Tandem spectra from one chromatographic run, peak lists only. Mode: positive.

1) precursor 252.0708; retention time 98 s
58.0380;4
80.9451;8
81.8807;4
88.0999;5
98.9556;18
116.9660;44
126.9509;10
132.8270;6
144.9610;100
187.0077;19
229.0565;29

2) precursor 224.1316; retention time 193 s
58.0662;13
60.0817;6
79.0553;23
91.0554;14
93.0712;71
95.0506;4
103.0554;3
119.0510;8
121.0665;24
136.0777;3
155.9764;3
165.0569;35
200.9752;3
224.1311;100

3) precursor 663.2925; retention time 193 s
60.0455;43
84.0456;100
102.0563;85
131.0831;36
159.0788;24
183.1154;22
223.0736;20
229.1208;20
231.1004;24
241.0849;16
259.0953;18
288.1227;16
328.1186;17
399.1539;23

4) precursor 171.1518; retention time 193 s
55.0553;20
71.9304;7
72.0454;98
83.0866;35
89.0721;84
89.9410;35
93.0710;6
107.9519;14
111.0450;8
111.0818;7
125.9631;5
130.9682;31
148.9790;51
171.1514;100

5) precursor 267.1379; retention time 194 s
56.0506;16
57.0346;3
58.0662;4
74.0612;100
84.0457;3
120.0826;57
166.0889;34
221.1316;5
249.1267;6
267.1380;22

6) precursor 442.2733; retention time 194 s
70.0662;100
72.0819;6
86.0977;26
133.0627;8
185.1676;7
213.0902;6
213.1628;3
230.1169;81
442.2758;2

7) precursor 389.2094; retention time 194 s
83.0616;31
84.0456;100
86.0977;52
101.0724;9
102.0564;19
129.0678;29
132.1038;45
167.0840;11
195.0795;13
212.1062;20
240.1013;28
241.0855;9
258.1122;10
371.1978;28

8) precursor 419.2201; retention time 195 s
57.0710;46
60.0455;34
71.0865;100
84.0455;32
85.1024;64
86.0977;64
102.0564;80
132.1038;36
149.0256;83
173.0944;45
173.1308;39
201.0898;49
201.1267;24
219.1369;95

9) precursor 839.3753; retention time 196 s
60.0455;100
84.0458;54
86.0978;48
102.0566;64
126.0572;19
129.0679;26
147.0786;18
157.0634;30
173.1314;17
189.0900;26
199.0744;24
217.0856;27
226.0857;15
702.3042;15

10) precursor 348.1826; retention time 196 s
60.0456;17
74.0612;12
84.0457;38
86.0977;100
98.0616;10
102.0566;13
126.0572;47
132.1041;82
144.0680;15
171.0791;17
189.0896;28
199.0740;11
201.1268;10
217.0857;36

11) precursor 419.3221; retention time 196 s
57.0710;50
60.0456;50
71.0867;95
84.0458;43
85.1025;52
86.0978;77
102.0567;100
132.1043;37
149.0258;92
173.0949;55
173.1311;42
201.0902;52
201.1267;30
219.1373;93

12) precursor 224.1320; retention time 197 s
58.0661;11
60.0818;8
79.0553;22
91.0553;16
93.0712;61
95.0505;4
103.0553;3
105.0462;4
107.0505;3
119.0508;10
121.0665;24
165.0569;37
200.9756;4
224.1312;100

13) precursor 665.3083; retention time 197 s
60.0454;62
84.0456;70
86.0976;94
102.0564;66
126.0567;64
154.0517;40
171.0789;37
173.1305;30
189.0896;100
199.0738;27
217.0847;67
415.1505;43
433.1613;24
528.2366;42

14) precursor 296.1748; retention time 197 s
61.0295;11
69.0345;16
81.0710;100
84.0456;9
85.0296;95
86.0978;26
87.1010;10
97.0297;22
99.0818;90
120.0829;13
121.0859;15
127.0406;21
145.0518;36
164.0953;61

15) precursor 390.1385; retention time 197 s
56.0506;27
61.0117;10
83.0615;10
84.0456;100
86.0977;44
102.0564;43
104.0543;10
130.0518;18
132.1037;29
148.0625;64
167.0838;62
195.0796;10
215.0878;11
241.0845;9

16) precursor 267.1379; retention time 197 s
56.0506;14
57.0346;4
58.0662;4
74.0612;100
84.0459;4
91.0929;2
101.0723;2
120.0827;51
131.0523;2
166.0887;39
203.1205;3
221.1315;9
249.1266;8
267.1375;22

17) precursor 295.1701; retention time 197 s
56.0505;2
84.0457;35
86.0977;100
102.0566;5
120.0826;65
123.0462;2
136.0779;10
165.0572;5
166.0889;28
182.0840;12
186.0951;2
231.1163;20
277.1223;27
295.1707;9

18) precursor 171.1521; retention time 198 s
55.0553;23
69.0709;5
71.9303;6
72.0455;87
79.0554;5
83.0868;30
89.0723;84
89.9412;28
107.9521;13
111.0456;13
111.0821;7
130.9684;21
148.9793;41
171.1517;100

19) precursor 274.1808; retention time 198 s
72.0819;17
84.0822;5
86.0977;80
115.0580;3
115.0884;98
121.0295;4
132.1040;63
143.0838;100
167.1217;4
203.1422;23
274.1800;8

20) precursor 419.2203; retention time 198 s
57.0710;27
60.0455;32
71.0867;44
84.0457;34
85.1025;24
86.0977;62
102.0566;71
132.1040;41
149.0257;40
173.0948;47
173.1313;38
201.0903;48
201.1267;29
219.1374;100

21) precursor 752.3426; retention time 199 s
60.0455;49
84.0457;80
86.0978;56
102.0566;100
129.0682;21
130.0520;14
147.0787;18
157.0632;25
173.1313;18
181.0635;12
199.0748;24
241.0860;14
502.1862;12
615.2726;19

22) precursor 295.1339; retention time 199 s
84.0457;28
86.0977;100
102.0563;4
120.0826;43
123.0457;3
136.0780;10
165.0573;6
166.0890;19
182.0840;12
186.0944;2
231.1162;12
277.1225;20

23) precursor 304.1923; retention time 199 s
56.0506;15
74.0612;84
86.0978;48
100.0771;40
101.0725;15
107.0508;10
110.0618;15
113.0614;9
127.0888;14
132.1040;29
145.0995;78
173.0948;100
226.8964;12
233.1519;12

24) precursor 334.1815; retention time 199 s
74.0612;14
86.0977;83
130.0673;33
130.0882;15
132.0465;17
157.0786;14
158.0624;49
159.0941;10
175.0895;80
175.1103;7
203.0846;14
203.1056;15
221.0954;100
334.1814;13

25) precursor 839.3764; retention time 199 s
60.0455;100
84.0457;60
86.0978;50
102.0565;71
126.0569;23
129.0678;25
147.0785;17
157.0633;32
171.0793;18
189.0898;25
199.0743;31
217.0853;34
226.0859;19
702.3045;20

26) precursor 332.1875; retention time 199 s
72.0819;19
84.0457;45
86.0977;100
102.0566;63
121.1031;9
132.1040;84
139.1141;14
155.0840;40
173.0947;55
183.0792;13
187.1104;20
201.0899;53
203.1301;11
259.1945;19

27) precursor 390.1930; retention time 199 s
56.0507;6
84.0457;100
86.0977;72
102.0564;44
129.0679;9
132.1041;77
167.0840;15
195.0788;18
197.1314;7
213.0903;12
231.1014;15
241.0855;20
243.1376;6
259.0955;15

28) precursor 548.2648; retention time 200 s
60.0456;20
84.0457;79
86.0977;66
102.0566;100
132.1040;26
155.0843;58
171.0788;16
173.0949;44
173.1311;17
183.0799;40
217.0857;15
219.1375;27
312.1243;21
330.1343;24

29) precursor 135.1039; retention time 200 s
55.9356;6
59.0502;19
70.8910;3
73.0659;100
79.0553;4
89.0610;16
91.0557;4
107.0510;5

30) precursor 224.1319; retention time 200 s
58.0663;12
60.0820;9
79.0554;22
91.0556;17
93.0713;62
95.0506;4
103.0556;3
105.0459;3
119.0513;8
121.0666;21
155.9773;3
165.0571;36
200.9755;3
224.1314;100

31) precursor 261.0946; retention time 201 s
56.0506;25
61.0117;12
72.0819;18
84.0457;100
86.0977;62
104.0544;26
130.0519;11
132.1040;36
133.0338;15
150.0606;36
167.0842;50
183.1154;12
213.0899;37
243.1373;11

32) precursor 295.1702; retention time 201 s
61.0120;2
70.0661;2
84.0458;3
84.0821;2
86.0977;100
91.0557;3
119.0508;3
120.0827;6
123.0463;3
136.0778;26
165.0573;5
182.0842;13
295.1697;8

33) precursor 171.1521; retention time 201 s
55.0552;24
71.9303;8
72.0455;100
79.0554;6
83.0865;30
89.0723;85
89.9412;32
107.9517;16
111.0457;15
125.0618;6
125.9630;8
130.9684;39
148.9793;63
171.1518;100

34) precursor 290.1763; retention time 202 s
56.0506;17
71.0115;5
74.0611;86
84.0458;19
86.0977;100
87.0566;6
131.0833;21
132.1042;34
143.1198;21
159.0785;51
173.1309;38
189.1263;33
194.1790;6
290.1766;7

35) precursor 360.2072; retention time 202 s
62.0612;3
67.0555;3
70.0662;4
81.0711;11
84.0820;14
86.0978;6
102.0929;100
122.9053;4
123.1186;19
128.1088;4
152.1564;4
360.2063;47

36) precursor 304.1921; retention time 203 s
56.0506;9
74.0611;74
83.0617;9
84.0456;7
86.0977;37
100.0773;31
101.0725;19
110.0619;10
127.0887;10
132.1039;29
145.0994;88
173.0947;100
203.1422;10
226.8978;6

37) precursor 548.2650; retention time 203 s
60.0455;15
84.0457;72
86.0977;60
102.0565;100
132.1040;30
155.0838;45
173.0946;45
173.1307;17
183.0792;36
201.0899;20
219.1372;23
312.1234;17
330.1339;19
399.1566;15

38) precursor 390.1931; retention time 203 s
56.0506;7
84.0457;100
86.0977;89
102.0566;42
129.0681;6
132.1040;81
167.0836;18
195.0791;10
197.1309;9
213.0899;7
231.1014;7
241.0847;23
243.1368;11
259.0959;13

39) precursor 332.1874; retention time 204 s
72.0819;19
84.0455;37
84.0820;37
86.0977;72
102.0566;100
121.1031;11
128.0725;12
132.1039;34
139.1140;20
155.0836;28
173.0948;76
201.0901;88
203.1306;11
259.1941;16

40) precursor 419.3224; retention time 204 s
57.0710;54
60.0455;7
70.0661;16
71.0866;100
72.0820;6
74.0612;15
84.0457;11
84.0822;7
85.1024;55
86.0976;23
102.0565;7
127.1502;9
149.0256;96
288.1225;8

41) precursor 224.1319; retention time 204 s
58.0662;16
60.0819;8
79.0554;24
91.0555;18
93.0713;66
95.0506;4
103.0554;3
105.0462;3
119.0510;8
121.0666;23
155.9770;4
165.0571;39
200.9749;3
224.1313;100

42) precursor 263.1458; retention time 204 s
56.0508;4
70.0663;93
86.0977;100
104.0544;6
133.0335;3
150.0608;18
169.1356;3
245.8983;3
263.1439;21

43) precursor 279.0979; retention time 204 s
57.0709;2
70.0659;2
77.0397;2
81.0711;6
86.0979;4
98.0471;2
99.0820;4
141.8562;2
143.1752;2
149.0256;71
173.0536;5
201.0495;29
219.0601;35
279.0975;100

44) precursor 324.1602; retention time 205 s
60.0455;47
79.0555;7
83.0617;9
86.0616;9
86.0975;7
110.0734;7
113.0727;12
120.0826;100
131.0836;54
133.1232;7
159.0791;51
166.0887;96
253.1225;16
313.1622;7

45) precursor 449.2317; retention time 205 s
60.0455;8
69.0711;7
84.0456;10
86.0977;100
102.0567;12
120.0673;19
126.0569;8
171.0788;7
181.0636;7
189.0898;7
199.0740;8
217.0850;8
233.1533;12
312.1597;14

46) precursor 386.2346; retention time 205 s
55.0552;3
70.0663;4
79.0555;2
83.0616;14
84.0820;2
86.0976;4
93.0461;7
95.0620;15
110.0731;92
112.0886;8
156.0790;14
303.9996;2
340.2279;23
386.2339;100

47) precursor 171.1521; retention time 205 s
55.0553;23
71.9302;8
72.0455;93
79.0552;7
83.0867;28
89.0723;88
89.9411;27
107.9521;15
111.0458;17
111.0820;10
125.9630;6
130.9684;27
148.9793;44
171.1518;100

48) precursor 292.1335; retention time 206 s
60.0429;5
60.0455;34
72.0816;7
86.0977;6
97.1095;6
115.0518;10
118.0668;7
130.0662;7
132.0829;8
146.0622;38
159.0937;10
188.0735;100
205.1004;48
292.1334;33

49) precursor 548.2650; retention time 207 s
60.0455;15
84.0457;80
86.0976;60
102.0565;100
132.1041;34
155.0838;40
173.0948;44
183.0798;25
199.0748;14
201.0904;19
219.1371;25
312.1241;17
330.1341;18
399.1557;16

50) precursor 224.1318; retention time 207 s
53.0395;3
58.0662;14
60.0819;8
79.0554;22
91.0556;19
93.0713;68
95.0506;4
105.0463;3
119.0510;8
121.0667;21
155.9773;2
165.0571;40
200.9758;4
224.1315;100

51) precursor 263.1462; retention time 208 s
70.0663;34
86.0977;100
104.0544;3
133.0338;3
150.0608;16
169.1367;2
189.0771;3
217.1400;2
263.1451;17

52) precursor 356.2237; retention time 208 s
81.0711;2
83.0614;9
93.0462;5
95.0617;16
110.0730;100
112.0885;3
156.0789;20
310.2177;17
356.2229;87

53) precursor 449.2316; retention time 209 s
60.0455;7
69.0710;5
84.0456;8
86.0977;100
102.0565;9
120.0673;16
126.0570;9
171.0790;5
181.0636;5
189.0899;4
199.0743;8
217.0850;5
233.1529;8
312.1595;11

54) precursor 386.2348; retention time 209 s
67.0556;2
70.0662;2
72.0817;2
81.0711;2
83.0616;9
93.0461;4
95.0618;12
95.0873;2
97.0660;2
110.0730;81
112.0886;5
156.0790;16
340.2286;16
386.2339;100

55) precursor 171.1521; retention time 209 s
55.0553;25
71.9303;10
72.0455;88
79.0555;7
83.0868;21
89.0723;77
89.9413;20
93.0714;5
107.9518;11
111.0455;17
111.0822;8
130.9686;24
148.9792;46
171.1518;100

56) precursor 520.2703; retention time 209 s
60.0455;19
84.0457;23
86.0977;100
102.0564;66
120.0673;15
173.0947;48
173.1310;49
201.0901;56
201.1265;20
270.1123;45
288.1233;24
355.2031;17
383.1975;40
401.2082;15

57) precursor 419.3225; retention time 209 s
57.0710;42
70.0662;6
71.0867;97
72.0819;6
74.0614;8
84.0457;5
84.0820;5
85.1026;52
86.0977;13
120.0822;5
127.1501;6
149.0258;100
246.0814;4
250.0539;5

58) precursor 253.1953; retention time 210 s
58.0662;3
67.0553;4
81.0711;17
84.0819;4
95.0869;3
114.0569;4
123.1188;64
162.0576;13
180.1045;40
190.0528;3
208.0635;7
238.2668;2
250.9284;3
253.1947;100

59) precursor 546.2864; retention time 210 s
69.0708;6
70.0663;7
72.0819;31
84.0456;9
86.0977;100
102.0565;13
124.0407;5
141.0680;8
148.0627;9
159.0787;9
187.0737;17
247.1338;18
300.1600;27
399.2282;11

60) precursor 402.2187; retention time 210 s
70.0662;13
72.0819;19
81.0712;23
84.0820;19
86.0976;11
99.0457;12
101.0250;11
102.0928;15
110.0730;34
123.1190;31
145.0518;56
202.1104;100
237.1380;17
402.2180;89

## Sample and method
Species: Mus musculus
Mass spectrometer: Q Exactive
Study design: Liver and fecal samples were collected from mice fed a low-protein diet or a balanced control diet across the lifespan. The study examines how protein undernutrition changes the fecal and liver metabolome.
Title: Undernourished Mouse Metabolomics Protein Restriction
